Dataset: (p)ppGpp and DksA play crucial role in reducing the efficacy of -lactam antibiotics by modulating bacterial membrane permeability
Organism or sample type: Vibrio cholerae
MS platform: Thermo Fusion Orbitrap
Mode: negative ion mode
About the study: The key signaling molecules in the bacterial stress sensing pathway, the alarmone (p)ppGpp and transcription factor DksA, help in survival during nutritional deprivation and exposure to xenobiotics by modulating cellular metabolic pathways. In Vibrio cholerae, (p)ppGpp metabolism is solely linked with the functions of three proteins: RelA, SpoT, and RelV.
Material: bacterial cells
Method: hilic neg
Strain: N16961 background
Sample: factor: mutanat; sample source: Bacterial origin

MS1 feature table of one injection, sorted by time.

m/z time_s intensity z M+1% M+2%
198.9756 439 5.4e4 - - -
375.0148 439 5.2e4 - - -
620.9680 439 4.0e4 2 57 -
744.4754 439 3.8e4 - - -
305.0860 439 3.8e4 - - -
688.9739 439 3.5e4 - - -
265.0169 439 3.4e4 - - -
830.9494 439 3.4e4 - - -
600.9708 439 3.3e4 - - -
141.0871 439 2.3e4 - - -
755.9533 439 2.3e4 - - -
770.9774 439 2.3e4 - - -
845.4666 439 2.2e4 - - -
232.9657 439 2.0e4 - - -
363.9856 439 2.0e4 - - -
484.9777 439 2.0e4 - - -
538.9652 439 2.0e4 - - -
141.0480 439 1.6e4 - - -
141.0660 439 1.6e4 - - -
803.9632 441 4.9e4 - - -
222.9784 441 3.0e4 - - -
82.0032 441 3.0e4 - - -
790.0339 441 3.0e4 - - -
266.9631 441 2.6e4 - - -
837.9578 441 2.5e4 - - -
804.4652 441 2.0e4 - - -
565.9691 441 1.9e4 - - -
496.0098 441 1.9e4 - - -
662.4718 441 1.9e4 - - -
126.6212 441 1.4e4 - - -
659.0017 443 5.3e4 - - -
553.9881 443 4.9e4 - - -
306.4457 443 4.2e4 - - -
831.0355 443 4.2e4 - - -
303.6107 443 4.0e4 - - -
579.9668 443 3.8e4 - - -
166.9937 443 3.7e4 - - -
691.4924 443 3.6e4 - - -
141.1166 443 3.3e4 - - -
385.0083 443 2.9e4 - - -
223.0620 443 2.8e4 - - -
764.9767 443 2.8e4 - - -
389.0602 443 2.7e4 - - -
140.9139 443 2.7e4 - - -
140.9910 443 2.6e4 - - -
610.9884 443 2.4e4 - - -
528.9672 443 2.1e4 - - -
949.4831 443 1.9e4 - - -
140.9823 443 1.7e4 - - -
140.9869 443 1.6e4 - - -
471.7432 443 1.6e4 - - -
594.9767 443 1.3e4 - - -
710.4810 444 5.7e4 2 48 -
142.9959 444 4.7e4 - - -
282.9579 444 4.5e4 - - -
577.0097 444 4.3e4 - - -
912.9520 444 4.3e4 - - -
907.9799 444 4.2e4 2 57 -
567.9859 444 4.2e4 - - -
994.9555 444 3.5e4 - - -
714.9544 444 3.1e4 - - -
528.9854 444 3.1e4 - - -
682.9736 444 2.7e4 1 66 -
826.4781 444 2.3e4 - - -
628.9658 444 2.1e4 - - -
200.9725 444 2.0e4 - - -
904.9867 444 2.0e4 - - -
504.9713 444 1.5e4 - - -
862.5066 446 5.7e4 2 54 -
885.9662 446 5.5e4 - - -
687.0075 446 5.5e4 - - -
720.0118 446 5.4e4 - - -
944.5096 446 5.4e4 - - -
673.0286 446 5.4e4 - - -
825.9764 446 5.3e4 - - -
305.0895 446 5.1e4 - - -
967.9691 446 4.8e4 - - -
727.5216 446 4.8e4 - - -
575.4959 446 4.8e4 - - -
628.4782 446 4.4e4 2 67 -
304.9620 446 3.8e4 - - -
387.1183 446 3.7e4 - - -
966.0226 446 3.6e4 - - -
729.9754 446 3.5e4 - - -
796.9578 446 3.5e4 - - -
756.0407 446 3.5e4 - - -
553.0118 446 3.4e4 - - -
679.0098 446 3.4e4 - - -
913.0388 446 3.2e4 - - -
223.0599 446 3.1e4 - - -
686.5197 446 2.8e4 - - -
386.9377 446 2.6e4 - - -
676.9938 446 2.5e4 - - -
222.9814 446 2.4e4 - - -
546.9809 446 2.3e4 - - -
182.0128 446 2.2e4 - - -
140.8328 446 2.2e4 - - -
703.4733 446 2.1e4 - - -
843.5181 446 1.7e4 - - -
127.0183 446 1.6e4 - - -
398.9878 446 1.6e4 - - -
769.0093 446 1.6e4 - - -
937.0010 448 5.7e4 - - -
879.5472 448 5.6e4 - - -
973.5312 448 5.5e4 - - -
802.0151 448 5.3e4 2 66 -
978.0014 448 5.0e4 - - -
645.0162 448 4.9e4 - - -
985.5110 448 4.8e4 - - -
721.9594 448 4.5e4 - - -
866.9779 448 4.5e4 - - -
897.5298 448 4.1e4 - - -
872.0374 448 3.9e4 - - -
773.4956 448 3.9e4 - - -
874.4879 448 3.9e4 - - -
512.9869 448 3.8e4 - - -
942.9994 448 3.8e4 - - -
961.5505 448 3.7e4 - - -
948.9807 448 3.4e4 - - -
966.9599 448 3.1e4 - - -
225.1109 448 3.0e4 - - -
954.0406 448 3.0e4 - - -
691.2089 448 2.8e4 - - -
606.9708 448 2.7e4 - - -
797.5448 448 2.1e4 - - -
141.0417 448 2.0e4 - - -
288.0083 448 2.0e4 - - -
617.2240 448 1.9e4 - - -
306.4411 448 1.8e4 - - -
140.9662 448 1.8e4 - - -
113.9933 448 1.8e4 - - -
847.9898 448 1.7e4 - - -
577.5661 448 1.6e4 - - -
141.0448 448 1.5e4 - - -
140.9173 450 5.1e4 - - -
304.9565 450 4.4e4 - - -
446.9820 450 3.6e4 - - -
828.9907 450 3.6e4 - - -
141.1192 450 2.0e4 - - -
126.9833 450 1.9e4 - - -
140.9567 450 1.4e4 - - -
676.9647 452 5.7e4 - - -
606.9991 452 3.9e4 - - -
942.9416 452 3.6e4 - - -
632.9521 452 3.3e4 - - -
712.9629 452 2.8e4 - - -
681.9639 452 2.5e4 - - -
639.9563 452 2.2e4 - - -
320.9711 453 4.2e4 - - -
598.9552 453 4.1e4 - - -
630.9600 453 3.6e4 - - -
548.9574 453 3.4e4 - - -
494.9489 453 2.6e4 - - -
386.9432 453 2.1e4 - - -
232.9656 453 1.9e4 - - -
696.9325 453 1.7e4 - - -
344.9584 455 5.3e4 - - -
204.9706 455 2.7e4 - - -
466.9541 455 1.9e4 - - -
248.9397 455 7.6e3 - - -
384.9510 457 1.8e4 - - -
376.9637 457 1.7e4 - - -
548.8999 457 9.6e3 - - -
450.9229 457 8.9e3 - - -
156.9649 457 7.4e3 - - -
630.9027 457 6.9e3 - - -
368.9198 457 6.8e3 - - -
344.9321 457 5.7e3 - - -
654.9216 457 5.5e3 - - -
125.0430 459 5.6e4 - - -
220.9446 459 2.3e4 - - -
302.9479 459 1.9e4 - - -
336.9453 459 1.6e4 - - -
116.9284 459 1.6e4 - - -
482.9281 459 1.3e4 - - -
566.9228 459 1.3e4 - - -
222.9369 459 1.2e4 - - -
74.9617 459 1.1e4 - - -
582.8971 459 1.1e4 - - -
484.9199 459 1.1e4 - - -
646.9343 459 7.9e3 - - -
442.9094 459 7.7e3 - - -
524.9129 459 7.1e3 - - -
622.8900 459 6.0e3 - - -
606.9159 459 5.2e3 - - -
318.9218 460 1.7e4 - - -
402.9170 460 1.4e4 - - -
458.9668 460 1.4e4 - - -
418.9485 460 1.0e4 - - -
564.9310 460 9.8e3 - - -
360.9065 460 9.2e3 - - -
332.0592 460 8.8e3 - - -
378.9558 460 8.6e3 - - -
298.9318 460 8.4e3 - - -
356.1037 460 7.1e3 - - -
524.8555 460 6.4e3 - - -
622.8329 460 6.2e3 - - -
558.8534 460 6.0e3 - - -
662.9084 460 5.7e3 - - -
606.8590 460 5.4e3 - - -
